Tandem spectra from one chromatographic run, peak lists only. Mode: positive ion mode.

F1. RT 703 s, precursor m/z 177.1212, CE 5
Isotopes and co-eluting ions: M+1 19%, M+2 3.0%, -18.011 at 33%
177.122:100 98.955:57 139.091:21 142.939:18 75.019:15 152.995:15 74.934:14 139.032:12

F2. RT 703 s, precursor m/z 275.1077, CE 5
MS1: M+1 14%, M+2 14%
275.105:100 201.043:48 183.976:34 160.945:30 105.060:29 220.049:24 235.166:21 154.069:12

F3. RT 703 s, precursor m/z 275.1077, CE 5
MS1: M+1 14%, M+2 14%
275.106:100 201.046:20 201.039:18 217.005:17 204.863:8 244.103:8

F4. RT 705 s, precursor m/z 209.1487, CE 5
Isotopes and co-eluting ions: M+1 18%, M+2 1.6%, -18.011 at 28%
171.108:100 58.047:78 175.954:75 111.960:56 62.901:53 141.997:53 109.099:49 126.950:38 181.128:35 128.950:35 168.983:33 145.017:31 169.090:29 167.931:27 209.152:25 209.145:22

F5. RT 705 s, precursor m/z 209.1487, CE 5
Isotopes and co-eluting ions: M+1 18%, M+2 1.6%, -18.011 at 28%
209.149:100 126.095:23 171.117:15 181.038:15 138.096:13

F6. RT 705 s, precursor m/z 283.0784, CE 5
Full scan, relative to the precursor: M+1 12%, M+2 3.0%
283.079:100 241.068:77 226.040:54 186.180:30 184.026:25 167.021:24 244.880:24 171.862:23 143.078:22 165.061:22 213.035:18 199.890:16 239.053:12 240.765:12

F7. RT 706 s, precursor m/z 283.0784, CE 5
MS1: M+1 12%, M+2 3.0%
283.075:100 241.062:28 241.067:20 215.882:13 243.883:13 155.139:11 241.884:7 245.977:7 143.082:6

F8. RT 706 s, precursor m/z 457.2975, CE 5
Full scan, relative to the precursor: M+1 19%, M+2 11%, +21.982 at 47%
457.295:100 138.848:31 202.158:30 426.272:27 425.274:27 132.856:23 429.881:22 386.087:22 445.830:21 410.862:20 256.871:19 366.195:19 162.028:18 200.991:18 338.889:17 268.257:16 377.869:16 298.309:15 315.783:15 233.099:14 388.866:14 455.044:14 144.829:13 282.978:13 57.066:12 399.165:12 359.875:11 267.106:11 271.169:11 329.745:11 263.177:11 290.336:10 298.982:10 337.810:10 365.424:10 429.333:10

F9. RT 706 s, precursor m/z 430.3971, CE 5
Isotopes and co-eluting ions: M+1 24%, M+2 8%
430.393:100 311.292:56 98.979:48 311.301:15 387.256:14 250.272:14 384.226:13 333.857:8

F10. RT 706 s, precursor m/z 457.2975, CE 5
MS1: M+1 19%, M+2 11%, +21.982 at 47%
457.299:100 425.271:19 453.139:17 398.276:9 242.136:8 350.045:8 425.284:8 227.037:6

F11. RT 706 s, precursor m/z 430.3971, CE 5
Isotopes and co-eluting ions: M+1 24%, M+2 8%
311.294:100 430.395:91 214.147:27 248.147:22 425.919:19 272.026:17 343.674:17 311.783:16 357.221:15 225.156:14 313.077:12 312.297:11 419.791:11 365.383:10 415.289:10

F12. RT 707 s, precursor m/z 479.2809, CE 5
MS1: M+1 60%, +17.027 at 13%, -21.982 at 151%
479.275:100 164.164:28 419.741:19 231.801:18 337.414:17 198.935:16 466.345:16 423.265:14 192.932:12 133.035:11 442.160:11 374.418:10 390.659:9 393.195:9 460.487:9 300.313:8 128.086:8 281.028:8 287.786:8 472.886:8 72.016:8 275.882:8 346.114:8 384.251:7 402.337:7 450.887:7 89.116:6 162.955:6 393.159:6 398.893:6 460.901:6 237.218:6

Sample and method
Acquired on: Waters SYNAPT G2-S
